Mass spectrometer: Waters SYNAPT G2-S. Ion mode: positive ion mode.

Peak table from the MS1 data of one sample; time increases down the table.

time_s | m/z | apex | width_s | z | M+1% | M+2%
73 | 335.100 | 2.1e3 | 24 | - | - | -
73 | 253.062 | 1.4e3 | 11 | - | - | -
73 | 324.120 | 1.4e3 | 27 | - | - | -
73 | 349.137 | 1.0e3 | 20 | - | - | -
73 | 327.178 | 8.9e2 | 21 | - | - | -
73 | 366.058 | 8.2e2 | 19 | - | - | -
73 | 357.151 | 8.1e2 | 16 | - | - | -
73 | 380.094 | 7.8e2 | 18 | - | - | -
73 | 190.133 | 7.7e2 | 25 | - | - | -
73 | 227.102 | 7.4e2 | 30 | - | - | -
73 | 413.214 | 6.4e2 | 10 | - | - | -
73 | 106.065 | 5.7e2 | 20 | - | - | -
73 | 417.132 | 5.4e2 | 11 | - | - | -
73 | 441.151 | 5.4e2 | 17 | - | - | -
73 | 220.063 | 5.1e2 | 4 | - | - | -
74 | 325.089 | 1.9e3 | 23 | - | - | -
74 | 345.167 | 1.8e3 | 16 | - | - | -
74 | 339.104 | 1.5e3 | 6 | - | - | -
74 | 172.040 | 1.4e3 | 17 | - | - | -
74 | 341.062 | 1.1e3 | 22 | - | - | -
74 | 295.152 | 1.1e3 | 27 | - | - | -
74 | 373.126 | 9.0e2 | 19 | - | - | -
74 | 251.104 | 7.6e2 | 7 | - | - | -
74 | 279.138 | 7.2e2 | 10 | - | - | -
74 | 331.126 | 7.0e2 | 21 | - | - | -
74 | 309.178 | 7.0e2 | 23 | - | - | -
74 | 397.125 | 6.6e2 | 12 | - | - | -
74 | 286.051 | 6.6e2 | 24 | - | - | -
74 | 289.033 | 5.9e2 | 18 | - | - | -
74 | 245.127 | 5.7e2 | 8 | - | - | -
74 | 285.113 | 5.5e2 | 12 | - | - | -
74 | 268.117 | 4.6e2 | 23 | - | - | -
75 | 371.146 | 1.2e3 | 10 | - | - | -
75 | 197.103 | 1.2e3 | 23 | - | - | -
75 | 411.197 | 1.1e3 | 24 | - | - | -
75 | 275.126 | 8.0e2 | 26 | - | - | -
75 | 449.102 | 7.9e2 | 19 | - | - | -
75 | 323.109 | 7.8e2 | 31 | - | - | -
75 | 389.158 | 7.2e2 | 26 | - | - | -
75 | 355.078 | 7.0e2 | 6 | - | - | -
75 | 284.008 | 6.3e2 | 22 | - | - | -
75 | 168.088 | 5.2e2 | 6 | - | - | -
75 | 249.110 | 5.1e2 | 23 | - | - | -
75 | 323.183 | 4.8e2 | 10 | - | - | -
76 | 251.091 | 2.6e3 | 8 | - | - | -
76 | 282.111 | 1.2e3 | 25 | - | - | -
76 | 156.084 | 1.1e3 | 6 | - | - | -
76 | 229.066 | 6.3e2 | 29 | - | - | -
76 | 353.119 | 5.8e2 | 9 | - | - | -
76 | 267.022 | 4.9e2 | 11 | - | - | -
76 | 455.166 | 4.8e2 | 10 | - | - | -
77 | 355.171 | 1.2e3 | 16 | - | - | -
77 | 309.110 | 1.0e3 | 25 | - | - | -
77 | 381.131 | 8.5e2 | 8 | - | - | -
77 | 311.125 | 7.6e2 | 26 | - | - | -
77 | 273.094 | 7.6e2 | 21 | - | - | -
77 | 396.067 | 7.0e2 | 16 | - | - | -
77 | 172.097 | 6.8e2 | 44 | - | - | -
77 | 291.121 | 6.5e2 | 12 | - | - | -
77 | 268.034 | 5.1e2 | 17 | - | - | -
77 | 326.103 | 5.1e2 | 11 | - | - | -
78 | 120.056 | 2.4e3 | 17 | - | - | -
78 | 290.119 | 8.6e2 | 26 | - | - | -
78 | 285.134 | 7.1e2 | 9 | - | - | -
79 | 243.066 | 1.4e3 | 5 | - | - | -
79 | 304.060 | 8.5e2 | 17 | - | - | -
79 | 187.123 | 6.5e2 | 4 | - | - | -
79 | 367.078 | 5.5e2 | 22 | - | - | -
79 | 331.115 | 5.2e2 | 14 | - | - | -
80 | 267.077 | 1.9e3 | 20 | - | - | -
80 | 251.150 | 1.9e3 | 10 | - | - | -
80 | 283.051 | 1.5e3 | 19 | - | - | -
80 | 427.171 | 1.3e3 | 23 | - | - | -
80 | 351.104 | 8.2e2 | 15 | - | - | -
80 | 339.084 | 7.6e2 | 18 | - | - | -
80 | 321.167 | 6.6e2 | 25 | - | - | -
80 | 172.133 | 6.5e2 | 11 | - | - | -
80 | 229.121 | 5.3e2 | 14 | - | - | -
81 | 284.110 | 2.3e3 | 26 | - | - | -
81 | 374.121 | 1.6e3 | 18 | - | - | -
81 | 226.069 | 1.5e3 | 22 | 1 | 23 | -
81 | 134.071 | 1.5e3 | 22 | - | - | -
81 | 300.084 | 1.2e3 | 25 | 1 | 34 | -
81 | 315.104 | 9.4e2 | 23 | - | - | -
81 | 164.071 | 8.7e2 | 14 | - | - | -
81 | 343.151 | 5.8e2 | 19 | - | - | -
81 | 359.166 | 5.4e2 | 24 | - | - | -
81 | 443.168 | 4.9e2 | 7 | - | - | -
83 | 242.102 | 1.3e3 | 25 | - | - | -
83 | 329.048 | 6.1e2 | 15 | - | - | -
83 | 116.071 | 5.3e2 | 6 | - | - | -
84 | 212.103 | 2.4e3 | 6 | - | - | -
84 | 111.044 | 1.1e3 | 3 | - | - | -
84 | 331.079 | 1.1e3 | 26 | - | - | -
84 | 303.140 | 7.3e2 | 8 | - | - | -
84 | 352.079 | 4.6e2 | 23 | - | - | -
85 | 170.093 | 1.1e3 | 25 | - | - | -
85 | 285.076 | 6.7e2 | 23 | - | - | -
85 | 313.132 | 5.5e2 | 10 | - | - | -
86 | 230.093 | 1.1e3 | 12 | - | - | -
